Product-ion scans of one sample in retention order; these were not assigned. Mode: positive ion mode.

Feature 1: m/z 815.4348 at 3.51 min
470.2673: 1.000 | 541.3058: 0.598 | 357.1775: 0.549 | 815.4346: 0.545 | 286.1428: 0.473 | 371.1966: 0.446
442.2385: 0.362 | 186.0886: 0.315 | 471.2658: 0.310 | 542.3179: 0.299 | 346.1614: 0.246 | 258.1127: 0.207
726.3821: 0.192 | 798.4128: 0.187 | 727.3828: 0.175 | 655.3488: 0.166 | 185.1278: 0.165 | 329.1464: 0.165
358.1842: 0.165 | 638.3352: 0.165 | 353.1815: 0.159 | 300.1584: 0.155 | 257.1234: 0.154 | 656.3704: 0.152
443.2745: 0.148 | 275.1342: 0.142 | 556.2781: 0.135 | 428.2211: 0.134

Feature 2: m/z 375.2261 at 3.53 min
130.0863: 1.000 | 84.0818: 0.783 | 129.1029: 0.633 | 156.1039: 0.628 | 147.1151: 0.605 | 201.1242: 0.599
86.0970: 0.336 | 175.1190: 0.303 | 110.0726: 0.295 | 183.1136: 0.278 | 116.0727: 0.219 | 84.0445: 0.201
141.1028: 0.193 | 102.0557: 0.192 | 157.1008: 0.182 | 138.0928: 0.177 | 209.0914: 0.176 | 132.0799: 0.166
158.0984: 0.164 | 216.0926: 0.151 | 212.1059: 0.144 | 127.0513: 0.137 | 130.0529: 0.134 | 141.0677: 0.134
127.0863: 0.132 | 182.1020: 0.130 | 169.0985: 0.129 | 258.1470: 0.129

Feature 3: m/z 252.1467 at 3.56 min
110.0711: 1.000 | 129.1026: 0.708 | 84.0812: 0.523 | 130.0874: 0.413 | 147.1129: 0.298 | 175.1170: 0.232
158.0928: 0.208 | 156.0720: 0.187 | 136.0389: 0.164 | 244.1696: 0.149 | 84.0460: 0.147 | 197.1256: 0.127
139.0862: 0.124 | 181.0648: 0.124 | 209.1316: 0.124 | 112.0848: 0.115 | 153.0638: 0.107 | 216.1649: 0.103
110.0245: 0.102 | 93.0430: 0.097 | 201.1224: 0.093 | 86.0972: 0.090 | 128.1039: 0.088 | 152.0763: 0.087
176.1232: 0.087 | 187.1078: 0.086 | 209.0883: 0.085 | 157.1101: 0.082

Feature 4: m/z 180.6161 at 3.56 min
84.0811: 1.000 | 110.0725: 0.809 | 175.1202: 0.267 | 96.0814: 0.244 | 152.0744: 0.237 | 130.0882: 0.213
147.1125: 0.153 | 129.1026: 0.150 | 80.0140: 0.119 | 141.1062: 0.109 | 114.0571: 0.105 | 116.0722: 0.101
118.0647: 0.100 | 110.0225: 0.097 | 111.0681: 0.085 | 112.0523: 0.080 | 115.0871: 0.076 | 156.0798: 0.072
132.9435: 0.069 | 85.0851: 0.067 | 82.0680: 0.066 | 121.0678: 0.064 | 97.0622: 0.063 | 123.0609: 0.063
124.1078: 0.062 | 95.0598: 0.061 | 123.0999: 0.061 | 84.0336: 0.060

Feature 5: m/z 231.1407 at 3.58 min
84.0817: 1.000 | 130.0891: 0.812 | 129.1032: 0.497 | 110.0725: 0.429 | 158.0897: 0.292 | 116.0743: 0.230
147.1136: 0.219 | 141.0646: 0.211 | 175.1155: 0.210 | 155.1192: 0.189 | 138.0925: 0.177 | 139.0872: 0.172
124.0427: 0.165 | 86.0926: 0.164 | 84.0434: 0.156 | 102.0509: 0.147 | 169.1028: 0.147 | 136.0789: 0.144
183.1185: 0.139 | 98.0633: 0.135 | 129.0695: 0.127 | 178.1046: 0.127 | 156.0825: 0.123 | 115.0530: 0.120
140.0338: 0.118 | 131.0894: 0.110 | 98.0258: 0.106 | 110.0977: 0.100

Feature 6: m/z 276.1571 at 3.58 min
175.1204: 1.000 | 129.1016: 0.420 | 84.0809: 0.346 | 110.0719: 0.286 | 156.0781: 0.268 | 130.0884: 0.265
158.0942: 0.245 | 116.0723: 0.242 | 147.1139: 0.220 | 84.0428: 0.172 | 274.1875: 0.140 | 240.1363: 0.103
136.0784: 0.099 | 257.1602: 0.097 | 169.0989: 0.092 | 86.0975: 0.085 | 176.1160: 0.080 | 227.1080: 0.080
155.1164: 0.073 | 212.1069: 0.071 | 112.0859: 0.069 | 85.0835: 0.068 | 100.0763: 0.068 | 111.0933: 0.067
239.1500: 0.066 | 258.1466: 0.065 | 83.0615: 0.064 | 195.1245: 0.060

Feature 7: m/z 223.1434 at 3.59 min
84.0814: 1.000 | 110.0717: 0.535 | 130.0882: 0.530 | 129.1033: 0.495 | 112.0869: 0.291 | 147.1170: 0.263
175.1205: 0.245 | 86.0981: 0.189 | 84.0459: 0.163 | 102.0555: 0.162 | 83.0596: 0.148 | 156.0754: 0.134
127.0866: 0.124 | 160.0735: 0.099 | 157.0954: 0.098 | 111.0805: 0.096 | 162.0473: 0.095 | 149.1096: 0.092
139.1265: 0.088 | 125.0697: 0.087 | 169.1300: 0.085 | 136.0646: 0.084 | 95.0581: 0.083 | 152.0377: 0.081
98.0602: 0.079 | 138.0498: 0.078 | 155.0936: 0.078 | 148.1135: 0.077

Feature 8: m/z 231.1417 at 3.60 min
84.0819: 1.000 | 130.0864: 0.580 | 129.1015: 0.376 | 155.1195: 0.353 | 147.1135: 0.318 | 86.0976: 0.277
141.1037: 0.262 | 175.1221: 0.243 | 116.0725: 0.215 | 110.0248: 0.202 | 110.0720: 0.186 | 158.0906: 0.167
84.0450: 0.130 | 112.0897: 0.120 | 128.1071: 0.104 | 85.0860: 0.100 | 156.0780: 0.099 | 115.0474: 0.098
95.0577: 0.094 | 98.0604: 0.093 | 139.0901: 0.092 | 125.0717: 0.091 | 102.0590: 0.082 | 115.0872: 0.080
127.0866: 0.080 | 127.0490: 0.073 | 169.0980: 0.073 | 110.0968: 0.070

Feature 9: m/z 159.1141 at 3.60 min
84.0806: 1.000 | 130.0878: 0.160 | 86.0983: 0.113 | 129.1036: 0.078 | 123.0655: 0.054 | 85.0903: 0.052
114.0196: 0.052 | 111.0931: 0.049 | 145.0300: 0.048 | 119.0609: 0.045

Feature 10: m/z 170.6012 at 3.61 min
110.0713: 1.000 | 84.0827: 0.217 | 111.0783: 0.119 | 83.0580: 0.108 | 82.0538: 0.092 | 95.0615: 0.085
93.0462: 0.070 | 130.0873: 0.061 | 134.0833: 0.059 | 111.0569: 0.056 | 156.0775: 0.055 | 116.0758: 0.047
113.0605: 0.041 | 105.0549: 0.039 | 158.0916: 0.037 | 84.9606: 0.036 | 112.0876: 0.034 | 128.0648: 0.033

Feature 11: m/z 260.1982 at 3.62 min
84.0823: 1.000 | 130.0872: 0.392 | 84.0457: 0.384 | 91.0544: 0.254 | 110.0711: 0.178 | 86.0969: 0.134
96.0451: 0.116 | 158.0967: 0.114 | 111.0957: 0.107 | 136.0607: 0.102 | 139.0849: 0.100 | 129.1057: 0.089
136.0789: 0.086 | 141.1030: 0.081 | 129.0811: 0.077 | 119.0507: 0.073 | 152.1051: 0.071 | 144.0793: 0.069
143.0338: 0.066 | 156.0745: 0.064 | 85.0486: 0.062 | 152.0365: 0.062 | 181.0977: 0.061 | 175.1232: 0.059
120.0781: 0.057 | 85.0887: 0.056 | 96.0835: 0.056 | 124.0371: 0.055

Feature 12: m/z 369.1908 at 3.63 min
129.1028: 1.000 | 110.0731: 0.909 | 156.0782: 0.829 | 147.0776: 0.791 | 130.0878: 0.765 | 258.1507: 0.668
175.1236: 0.474 | 102.0565: 0.448 | 147.1134: 0.429 | 136.0761: 0.419 | 173.1310: 0.395 | 84.0806: 0.374
195.0907: 0.340 | 215.1378: 0.332 | 244.0947: 0.292 | 157.0961: 0.265 | 116.0694: 0.242 | 240.1341: 0.242
255.1481: 0.222 | 166.0868: 0.205 | 171.0784: 0.205 | 157.0600: 0.201 | 129.0687: 0.200 | 203.1110: 0.199
86.0969: 0.195 | 187.1046: 0.191 | 175.0699: 0.184 | 209.1003: 0.178

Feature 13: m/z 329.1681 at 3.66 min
110.0717: 1.000 | 215.1403: 0.872 | 229.1557: 0.734 | 86.0968: 0.399 | 129.1030: 0.367 | 84.0825: 0.364
143.1198: 0.288 | 147.1149: 0.278 | 267.1124: 0.275 | 175.1219: 0.260 | 183.1506: 0.187 | 173.1290: 0.185
157.1353: 0.179 | 116.0720: 0.174 | 239.1138: 0.172 | 166.0598: 0.170 | 169.1333: 0.164 | 218.1485: 0.163
249.0950: 0.162 | 156.0773: 0.154 | 201.1252: 0.142 | 136.0779: 0.141 | 216.1418: 0.138 | 197.1290: 0.129
244.1669: 0.124 | 127.0886: 0.119 | 230.1611: 0.115 | 130.0853: 0.115

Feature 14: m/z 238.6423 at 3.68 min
129.1029: 1.000 | 84.0815: 0.757 | 130.0883: 0.580 | 147.1144: 0.472 | 110.0727: 0.451 | 175.1214: 0.398
84.0453: 0.305 | 86.0969: 0.234 | 110.0993: 0.210 | 136.0776: 0.205 | 158.0931: 0.202 | 116.0697: 0.196
139.0864: 0.180 | 156.1042: 0.172 | 159.0766: 0.161 | 128.1077: 0.155 | 103.0583: 0.143 | 166.0611: 0.140
141.0656: 0.137 | 130.0550: 0.135 | 185.1058: 0.130 | 142.1016: 0.129 | 127.0924: 0.125 | 102.0564: 0.117
111.0968: 0.117 | 194.1223: 0.115 | 186.1277: 0.112 | 226.1321: 0.112

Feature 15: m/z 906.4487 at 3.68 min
906.4474: 1.000 | 674.3076: 0.421 | 656.2997: 0.296 | 787.3969: 0.295 | 545.2648: 0.202 | 706.3323: 0.180
769.3837: 0.170 | 474.1868: 0.161 | 546.2686: 0.147 | 516.2504: 0.139 | 201.1220: 0.133 | 675.3097: 0.133
635.2981: 0.128 | 888.4371: 0.122 | 788.4078: 0.121 | 374.2329: 0.118 | 638.2758: 0.115 | 288.1228: 0.111
375.2299: 0.111 | 904.4468: 0.110 | 387.1957: 0.106 | 401.2061: 0.105 | 403.1386: 0.104 | 456.1790: 0.103
509.2445: 0.096 | 362.1967: 0.090 | 569.2632: 0.090 | 759.3978: 0.090

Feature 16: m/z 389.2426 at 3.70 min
130.0880: 1.000 | 84.0815: 0.917 | 129.1034: 0.784 | 197.1318: 0.594 | 86.0977: 0.504 | 147.1148: 0.499
110.0741: 0.402 | 129.0680: 0.384 | 120.0819: 0.383 | 136.0768: 0.362 | 143.1190: 0.356 | 196.1469: 0.311
215.1429: 0.294 | 102.0559: 0.230 | 159.0927: 0.224 | 175.1227: 0.222 | 84.0425: 0.207 | 130.0546: 0.206
197.1661: 0.178 | 212.1071: 0.170 | 255.1154: 0.161 | 169.1382: 0.158 | 170.1153: 0.148 | 214.1550: 0.141
173.1278: 0.140 | 148.1153: 0.138 | 157.0625: 0.138 | 200.1454: 0.137

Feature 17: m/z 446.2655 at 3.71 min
143.1180: 1.000 | 129.1023: 0.998 | 147.1138: 0.709 | 201.1264: 0.440 | 84.0806: 0.438 | 171.1156: 0.430
175.1151: 0.415 | 187.1436: 0.414 | 215.1411: 0.395 | 86.0976: 0.348 | 130.0865: 0.347 | 258.1478: 0.320
240.1335: 0.293 | 244.1681: 0.278 | 136.0781: 0.271 | 158.0919: 0.266 | 173.1275: 0.255 | 446.2670: 0.254
156.0762: 0.245 | 141.0655: 0.242 | 102.0581: 0.235 | 130.0517: 0.229 | 237.1202: 0.225 | 110.0692: 0.219
116.0732: 0.196 | 217.0822: 0.186 | 181.1002: 0.180 | 183.1108: 0.178

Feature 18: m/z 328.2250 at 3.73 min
110.0728: 1.000 | 84.0796: 0.258 | 120.0819: 0.238 | 136.0788: 0.150 | 116.0705: 0.148 | 215.1384: 0.143
93.0461: 0.139 | 84.0481: 0.123 | 129.1039: 0.110 | 86.0926: 0.102 | 229.1586: 0.099 | 119.0496: 0.098
111.0741: 0.091 | 158.0929: 0.091 | 95.0614: 0.089 | 183.1492: 0.084 | 112.0921: 0.079 | 130.0696: 0.078
177.1036: 0.074 | 183.1186: 0.071 | 193.1343: 0.069 | 141.1033: 0.067 | 130.0478: 0.066 | 165.0813: 0.064
114.0526: 0.063 | 162.1065: 0.063 | 169.0587: 0.063 | 117.0724: 0.061

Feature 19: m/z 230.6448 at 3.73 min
84.0820: 1.000 | 110.0726: 0.740 | 129.1032: 0.662 | 130.0856: 0.604 | 175.1212: 0.428 | 147.1132: 0.364
158.0932: 0.328 | 116.0705: 0.322 | 156.0806: 0.237 | 143.0730: 0.210 | 86.0966: 0.189 | 168.0817: 0.173
187.1479: 0.153 | 115.0924: 0.151 | 136.0566: 0.120 | 102.0551: 0.109 | 157.0780: 0.103 | 156.1177: 0.097
169.1275: 0.096 | 208.0684: 0.093 | 112.0845: 0.089 | 185.1104: 0.089 | 155.0928: 0.086 | 148.1127: 0.085
101.0765: 0.081 | 153.0690: 0.077 | 180.1056: 0.077 | 173.0849: 0.073

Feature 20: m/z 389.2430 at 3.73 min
110.0727: 1.000 | 129.1031: 0.742 | 84.0828: 0.690 | 130.0860: 0.665 | 86.0957: 0.401 | 102.0579: 0.370
197.1331: 0.364 | 175.1218: 0.349 | 136.0764: 0.338 | 120.0824: 0.335 | 132.0822: 0.320 | 147.1174: 0.309
84.0455: 0.271 | 215.1387: 0.270 | 199.1037: 0.263 | 227.1069: 0.255 | 187.1464: 0.229 | 113.0734: 0.213
188.0735: 0.207 | 156.0755: 0.201 | 143.1189: 0.196 | 196.0544: 0.187 | 116.0719: 0.183 | 155.0811: 0.182
159.0800: 0.171 | 272.1367: 0.167 | 201.1259: 0.158 | 129.0754: 0.153

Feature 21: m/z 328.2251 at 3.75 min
110.0724: 1.000 | 229.1562: 0.446 | 215.1374: 0.384 | 120.0818: 0.246 | 156.0793: 0.177 | 136.0761: 0.163
129.1020: 0.149 | 169.1356: 0.136 | 137.0767: 0.134 | 175.1257: 0.122 | 101.0700: 0.102 | 216.1426: 0.095
98.0575: 0.095 | 230.1526: 0.089 | 84.0813: 0.088 | 86.0949: 0.087 | 122.0714: 0.083 | 166.0884: 0.082
239.1106: 0.082 | 91.0560: 0.078 | 186.1218: 0.076 | 211.1480: 0.075 | 209.1062: 0.071 | 187.1073: 0.070
112.0841: 0.068 | 251.1478: 0.067 | 139.0889: 0.066 | 112.0673: 0.066

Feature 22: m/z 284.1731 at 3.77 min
110.0730: 1.000 | 120.0821: 0.228 | 84.0828: 0.121 | 195.1149: 0.080 | 129.1035: 0.075 | 93.0447: 0.065
116.0697: 0.057 | 136.0762: 0.055 | 130.0930: 0.055 | 121.0864: 0.054 | 83.0603: 0.046 | 156.0778: 0.046
91.0537: 0.045 | 119.0490: 0.044 | 209.0996: 0.044 | 111.0743: 0.042 | 215.1185: 0.039 | 95.0606: 0.037
110.0477: 0.036 | 176.0854: 0.036 | 85.0409: 0.035 | 195.0753: 0.035 | 213.0820: 0.034 | 167.1155: 0.032
175.1145: 0.032 | 86.0960: 0.030

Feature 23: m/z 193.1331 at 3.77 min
110.0721: 1.000 | 175.1200: 0.832 | 84.0822: 0.354 | 116.0712: 0.281 | 130.0963: 0.236 | 93.0451: 0.198
185.1047: 0.151 | 158.0911: 0.149 | 140.0823: 0.133 | 165.0766: 0.133 | 138.0686: 0.128 | 176.1271: 0.113
129.1045: 0.107 | 103.0553: 0.095 | 86.0962: 0.089 | 137.0985: 0.079 | 115.0936: 0.071 | 182.1363: 0.071
139.0903: 0.069 | 112.0850: 0.063 | 120.0846: 0.063 | 100.0776: 0.061 | 144.9619: 0.060 | 153.0615: 0.060
155.0825: 0.060 | 177.1071: 0.058 | 85.0720: 0.057 | 109.0645: 0.057

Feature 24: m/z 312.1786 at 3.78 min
110.0727: 1.000 | 84.0818: 0.326 | 120.0825: 0.275 | 136.0789: 0.221 | 156.0779: 0.203 | 116.0713: 0.167
175.1217: 0.155 | 143.1223: 0.144 | 86.0966: 0.138 | 93.0449: 0.134 | 158.0928: 0.131 | 84.0465: 0.124
129.1029: 0.121 | 115.0900: 0.119 | 147.1135: 0.116 | 130.0881: 0.097 | 91.0548: 0.092 | 119.0496: 0.090
81.0474: 0.085 | 112.0865: 0.077 | 127.0480: 0.073 | 167.0744: 0.061 | 167.0938: 0.055 | 104.0616: 0.055
131.0515: 0.054 | 127.0889: 0.053 | 229.1312: 0.053 | 83.0618: 0.052

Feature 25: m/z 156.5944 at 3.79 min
110.0722: 1.000 | 83.0628: 0.426 | 93.0465: 0.369 | 81.0474: 0.248 | 107.0507: 0.157 | 91.0541: 0.152
130.0987: 0.147 | 84.0809: 0.139 | 95.0593: 0.138 | 82.0529: 0.126 | 136.0784: 0.115 | 111.0726: 0.108
84.0642: 0.088 | 134.0642: 0.070 | 120.0571: 0.065 | 135.0674: 0.055 | 116.0721: 0.047 | 81.0720: 0.041
94.0484: 0.040 | 130.0530: 0.040 | 108.0535: 0.037 | 94.0658: 0.036 | 115.0949: 0.036 | 131.1336: 0.035
152.0727: 0.035

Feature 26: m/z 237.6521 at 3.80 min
84.0817: 1.000 | 129.1014: 0.722 | 110.0723: 0.453 | 175.1205: 0.372 | 147.1146: 0.346 | 130.0883: 0.302
86.0976: 0.237 | 120.0801: 0.215 | 209.0912: 0.215 | 141.1017: 0.195 | 156.0769: 0.190 | 112.0845: 0.164
127.0898: 0.156 | 136.0794: 0.155 | 143.1181: 0.131 | 122.0716: 0.129 | 158.0930: 0.123 | 139.0893: 0.121
183.1131: 0.116 | 95.0607: 0.115 | 130.0623: 0.113 | 113.1048: 0.112 | 196.0682: 0.112 | 84.0593: 0.089
110.0944: 0.088 | 97.0759: 0.082 | 98.0274: 0.081 | 184.1082: 0.079

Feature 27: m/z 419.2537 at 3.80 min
110.0727: 1.000 | 116.0714: 0.811 | 120.0827: 0.748 | 175.1197: 0.578 | 171.0772: 0.546 | 189.0857: 0.412
173.1284: 0.355 | 129.1028: 0.354 | 143.0817: 0.340 | 86.0965: 0.331 | 201.1231: 0.327 | 102.0565: 0.303
183.1162: 0.288 | 161.0931: 0.275 | 169.1322: 0.272 | 158.0937: 0.262 | 196.0656: 0.255 | 312.1812: 0.246
130.0612: 0.216 | 136.0803: 0.212 | 132.0815: 0.208 | 159.0849: 0.206 | 84.0432: 0.192 | 155.1162: 0.189
157.0942: 0.185 | 84.0809: 0.177 | 239.1151: 0.177 | 155.0844: 0.170

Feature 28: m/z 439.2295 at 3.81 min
215.1412: 1.000 | 110.0725: 0.750 | 143.1205: 0.570 | 356.1474: 0.342 | 267.1129: 0.323 | 227.1057: 0.276
199.1103: 0.241 | 354.1766: 0.232 | 171.1124: 0.227 | 396.1557: 0.226 | 235.1213: 0.202 | 201.1252: 0.202
156.0795: 0.198 | 424.1525: 0.194 | 136.0779: 0.192 | 221.1054: 0.181 | 378.1460: 0.175 | 239.1163: 0.166
129.1039: 0.163 | 229.1559: 0.160 | 253.1348: 0.151 | 173.1298: 0.146 | 216.1437: 0.143 | 334.1891: 0.143
352.1992: 0.141 | 437.2186: 0.121 | 310.1581: 0.120 | 209.1070: 0.119

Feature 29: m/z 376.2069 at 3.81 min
120.0812: 1.000 | 129.1045: 0.709 | 248.1662: 0.585 | 147.1159: 0.426 | 181.1017: 0.354 | 130.0879: 0.310
175.1231: 0.306 | 131.0868: 0.299 | 207.1177: 0.286 | 230.1548: 0.244 | 173.0928: 0.237 | 199.1120: 0.233
282.1472: 0.228 | 157.1017: 0.226 | 158.0975: 0.226 | 263.1472: 0.221 | 84.0802: 0.197 | 171.1137: 0.193
244.1321: 0.186 | 185.0940: 0.179 | 349.2183: 0.173 | 258.1502: 0.170 | 110.0734: 0.159 | 203.1079: 0.157
213.1369: 0.153 | 204.1347: 0.153 | 143.1215: 0.151 | 209.1009: 0.150

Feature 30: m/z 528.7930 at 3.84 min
230.0792: 1.000 | 187.1090: 0.758 | 230.1510: 0.406 | 129.1038: 0.326 | 215.1402: 0.287 | 229.1549: 0.260
343.1624: 0.208 | 202.0855: 0.197 | 299.1739: 0.195 | 212.1409: 0.155 | 242.1494: 0.141 | 201.1247: 0.136
335.2434: 0.131 | 298.1414: 0.126 | 460.2461: 0.124 | 217.1181: 0.124 | 159.0777: 0.112 | 249.1097: 0.109
171.1138: 0.104 | 329.1852: 0.100 | 478.2660: 0.099 | 315.1689: 0.099 | 315.2016: 0.094 | 243.1365: 0.093
416.2495: 0.091 | 300.1788: 0.087 | 231.0922: 0.087 | 527.2612: 0.083

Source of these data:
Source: Mus musculus
Acquired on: maXis
Background: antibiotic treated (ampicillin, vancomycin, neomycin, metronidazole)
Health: healthy
Treatment: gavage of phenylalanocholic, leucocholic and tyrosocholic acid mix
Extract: methanol-water (7:3)
Material: jejunum
Method: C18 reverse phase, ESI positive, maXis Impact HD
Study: Antibiotic Mice All Tissue
Keywords: Antibiotics, Bile Acids, Mice tissue
